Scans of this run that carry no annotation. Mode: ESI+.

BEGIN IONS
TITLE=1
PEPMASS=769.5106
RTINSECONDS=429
241.086 266
269.081 999
270.085 189
287.092 173
315.086 151
315.159 240
343.154 519
371.150 250
389.231 151
417.227 572
418.230 170
445.222 324
491.303 242
519.296 215
END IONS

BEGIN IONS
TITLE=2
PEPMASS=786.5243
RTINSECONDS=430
137.056 118
181.083 114
255.119 126
269.081 464
343.153 202
346.162 212
417.229 294
445.222 185
491.301 152
519.292 155
726.498 185
727.518 113
735.424 203
786.514 999
END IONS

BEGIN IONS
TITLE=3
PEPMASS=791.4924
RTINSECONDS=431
123.042 28
137.055 20
181.084 22
197.078 20
223.094 20
251.121 22
295.116 18
295.151 22
519.364 21
735.424 53
787.531 19
788.545 61
789.546 21
791.493 999
END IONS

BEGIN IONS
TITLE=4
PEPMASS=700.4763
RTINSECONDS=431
123.040 74
137.057 53
209.079 57
256.131 54
267.121 40
274.146 48
320.150 126
329.156 42
341.157 55
528.329 75
588.350 69
640.459 165
641.462 48
700.477 999
END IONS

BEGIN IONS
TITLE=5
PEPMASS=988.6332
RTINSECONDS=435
932.568 13
933.579 5
986.618 99
988.633 999
END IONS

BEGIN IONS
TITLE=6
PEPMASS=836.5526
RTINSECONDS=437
484.270 58
486.280 40
512.265 42
530.278 39
586.339 95
587.340 39
632.341 37
660.412 55
688.408 210
689.412 99
734.488 88
735.490 42
762.481 47
836.553 999
END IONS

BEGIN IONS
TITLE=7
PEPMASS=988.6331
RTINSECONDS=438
123.039 14
137.057 18
179.069 10
181.085 25
195.097 12
209.079 12
237.108 12
267.116 13
311.147 10
527.244 12
930.545 13
932.570 13
986.620 346
988.632 999
END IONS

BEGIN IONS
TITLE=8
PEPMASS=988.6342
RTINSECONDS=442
121.060 34
137.057 44
197.081 52
209.075 48
237.111 37
251.127 34
271.116 40
295.151 38
311.144 41
323.152 33
985.641 37
985.694 34
986.615 166
988.635 999
END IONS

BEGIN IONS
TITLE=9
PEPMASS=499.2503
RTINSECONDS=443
122.095 464
123.042 999
123.079 452
137.057 656
181.085 950
195.098 613
197.080 485
209.079 539
221.115 443
223.094 508
237.111 756
255.121 835
267.120 529
295.149 466
END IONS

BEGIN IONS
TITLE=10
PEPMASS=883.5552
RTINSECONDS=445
123.042 17
137.055 12
209.077 11
251.122 12
253.105 13
255.119 11
385.166 23
459.240 20
533.316 14
561.306 13
827.492 22
828.505 16
881.538 20
883.555 999
END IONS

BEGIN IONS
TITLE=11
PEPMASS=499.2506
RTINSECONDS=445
121.063 549
122.096 535
123.041 999
123.082 566
137.057 790
181.081 814
195.099 956
197.079 501
209.078 558
237.110 740
253.145 512
255.118 735
295.154 641
497.413 538
END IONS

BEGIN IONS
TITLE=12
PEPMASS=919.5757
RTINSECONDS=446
123.041 7
195.099 7
863.514 23
864.520 14
919.576 999
END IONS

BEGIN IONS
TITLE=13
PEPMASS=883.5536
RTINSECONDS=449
122.095 44
123.041 94
137.057 70
195.099 62
197.077 60
223.092 60
237.110 62
255.118 45
293.172 42
295.146 43
425.220 41
499.250 43
881.532 78
883.554 999
END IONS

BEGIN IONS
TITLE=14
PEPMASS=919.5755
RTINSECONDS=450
123.040 6
181.083 6
266.148 9
279.155 7
863.512 23
864.515 10
915.598 6
916.616 21
917.610 13
919.574 999
END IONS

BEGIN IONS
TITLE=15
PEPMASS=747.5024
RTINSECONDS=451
123.041 38
137.056 29
181.084 22
195.100 23
197.079 28
255.118 32
329.159 23
385.179 33
387.201 22
688.512 57
689.513 36
691.440 38
745.489 136
747.500 999
END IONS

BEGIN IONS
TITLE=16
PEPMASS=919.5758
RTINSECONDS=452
123.042 12
137.056 12
209.076 6
255.121 6
267.119 9
321.129 7
360.177 5
443.223 6
863.513 28
864.515 18
915.611 8
916.613 51
917.617 36
919.575 999
END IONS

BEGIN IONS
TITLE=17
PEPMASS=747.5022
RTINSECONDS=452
123.041 37
137.058 18
181.083 17
183.060 16
195.099 20
255.119 27
329.156 22
387.195 19
403.193 12
688.517 15
691.442 28
745.397 14
745.486 107
747.502 999
END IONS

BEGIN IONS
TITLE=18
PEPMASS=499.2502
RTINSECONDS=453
122.095 410
123.041 999
137.057 338
177.087 366
179.067 403
181.084 905
195.098 613
209.078 547
223.094 413
237.111 440
251.124 372
253.103 392
255.120 619
295.151 467
END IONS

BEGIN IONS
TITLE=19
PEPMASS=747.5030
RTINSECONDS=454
123.041 53
137.058 32
181.082 59
195.099 28
197.079 31
237.109 29
255.119 57
329.158 35
385.183 31
387.199 50
691.445 28
744.548 49
745.491 86
747.501 999
END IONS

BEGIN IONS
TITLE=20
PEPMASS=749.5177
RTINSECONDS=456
123.041 45
197.078 18
209.079 22
223.093 22
237.110 22
255.120 26
329.157 22
369.191 23
385.185 20
387.198 22
403.199 18
693.462 29
747.501 327
749.517 999
END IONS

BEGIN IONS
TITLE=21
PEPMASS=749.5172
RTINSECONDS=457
137.058 26
197.081 28
205.084 35
223.093 27
251.091 163
255.118 34
269.100 58
385.186 31
575.359 31
687.481 49
688.490 27
693.456 36
747.503 627
749.518 999
END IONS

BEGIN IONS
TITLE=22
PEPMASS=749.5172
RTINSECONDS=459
123.040 33
137.055 32
205.085 53
209.077 40
251.091 166
269.103 129
575.357 32
635.378 35
687.479 79
688.491 45
693.451 33
746.543 32
747.504 611
749.517 999
END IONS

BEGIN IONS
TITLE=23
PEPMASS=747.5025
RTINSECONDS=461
123.041 54
205.087 60
223.096 58
233.079 83
251.091 189
255.122 53
269.101 291
270.106 53
684.517 53
687.482 157
688.485 47
744.537 235
745.543 145
747.501 999
END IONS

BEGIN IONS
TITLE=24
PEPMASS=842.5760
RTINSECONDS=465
122.095 34
123.042 28
137.057 38
255.118 39
300.161 52
318.168 48
328.156 32
346.166 145
347.170 32
364.177 45
782.553 96
783.562 71
784.565 30
842.574 999
END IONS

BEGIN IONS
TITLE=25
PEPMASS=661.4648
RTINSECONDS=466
123.040 45
179.070 32
225.076 227
226.078 37
255.120 31
377.193 44
489.319 78
549.339 107
550.341 38
601.446 143
602.447 51
658.502 129
659.504 66
661.465 999
END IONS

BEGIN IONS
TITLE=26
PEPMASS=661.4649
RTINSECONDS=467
123.041 43
179.070 38
207.065 58
225.075 337
226.078 49
377.192 48
489.321 127
549.340 115
550.343 36
601.446 199
602.449 68
658.502 164
659.507 63
661.466 999
END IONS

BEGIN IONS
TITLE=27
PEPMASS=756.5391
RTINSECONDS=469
123.042 54
181.083 47
195.099 41
209.078 45
223.092 49
237.110 44
256.130 39
295.151 41
320.149 157
329.159 39
584.390 56
644.409 63
696.519 115
756.539 999
END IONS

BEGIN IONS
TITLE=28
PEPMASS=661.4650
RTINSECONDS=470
122.095 107
123.041 157
137.056 113
181.085 125
197.077 142
209.078 114
225.076 400
329.159 225
341.155 117
549.337 111
601.443 129
658.506 194
659.507 148
661.465 999
END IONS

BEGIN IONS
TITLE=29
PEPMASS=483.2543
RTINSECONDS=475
122.096 999
123.041 556
137.057 234
164.080 197
177.089 203
179.068 209
181.084 587
195.099 205
223.094 341
237.110 473
251.124 234
255.120 201
295.151 247
483.259 361
END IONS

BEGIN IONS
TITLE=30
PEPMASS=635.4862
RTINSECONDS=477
122.097 66
123.041 146
137.057 106
153.051 68
181.085 86
197.079 97
209.078 71
255.120 170
295.154 67
329.160 290
341.156 76
353.223 88
633.457 234
635.486 999
END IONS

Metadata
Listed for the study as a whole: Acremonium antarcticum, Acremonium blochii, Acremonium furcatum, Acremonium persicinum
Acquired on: impact HD
Preparation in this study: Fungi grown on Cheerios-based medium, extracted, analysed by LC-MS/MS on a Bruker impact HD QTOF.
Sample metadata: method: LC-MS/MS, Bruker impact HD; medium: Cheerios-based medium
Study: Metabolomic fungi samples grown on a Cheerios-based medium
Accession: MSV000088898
